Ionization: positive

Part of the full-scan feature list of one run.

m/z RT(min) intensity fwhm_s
780.835 10.60 5.4e4 1
758.567 10.60 3.3e6 2
784.581 10.60 1.2e6 2
810.596 10.60 9.7e5 2
703.573 10.60 9.4e5 2
214.918 10.60 3.4e5 2
255.942 10.60 1.3e5 2
794.597 10.60 1.3e5 2
758.849 10.60 9.8e4 2
239.966 10.60 6.9e4 2
413.783 10.60 6.3e4 2
344.873 10.60 5.5e4 1
742.563 10.60 4.9e4 2
836.608 10.60 4.9e4 2
760.583 10.61 1.9e6 2
786.600 10.61 1.1e6 2
788.615 10.61 6.7e5 2
732.555 10.61 5.1e5 2
746.595 10.61 3.1e5 2
398.762 10.61 2.8e5 2
478.330 10.61 2.4e5 2
399.768 10.61 1.8e5 2
772.611 10.61 1.4e5 2
744.578 10.61 1.0e5 2
504.343 10.61 1.0e5 2
411.770 10.61 9.6e4 2
412.776 10.61 9.6e4 2
813.681 10.61 7.1e4 2
724.520 10.61 6.4e4 2
706.539 10.61 6.0e4 2
319.193 10.61 5.8e4 2
750.540 10.61 5.8e4 2
184.073 10.61 5.7e4 2
424.777 10.61 5.4e4 2
385.753 10.61 5.1e4 2
506.358 10.61 4.9e4 2
139.987 10.61 3.1e5 3
371.263 10.61 1.8e5 2
230.889 10.61 6.7e4 2
271.916 10.61 6.6e4 2
706.533 10.61 5.1e4 3
98.960 10.61 4.8e4 4
137.987 10.62 1.1e5 5
96.961 10.62 6.4e4 6
124.086 10.64 6.5e4 5
172.956 10.64 5.3e4 3
89.507 10.66 5.2e4 18
128.950 10.66 2.1e5 41
158.961 10.69 8.8e4 16
125.987 10.69 2.6e5 18
97.991 10.70 7.4e4 15
130.967 10.71 3.0e5 13
154.989 10.89 7.8e4 37
113.964 10.93 4.0e5 38
141.959 10.99 3.1e5 42
214.919 11.00 8.2e5 2
84.959 11.00 6.9e5 1
232.930 11.00 9.1e4 2
182.985 11.01 4.9e4 27
84.960 11.50 8.9e5 1
344.879 11.50 1.7e5 2
238.886 11.50 9.5e4 3
232.929 11.50 9.4e4 1
279.095 11.50 4.9e4 2
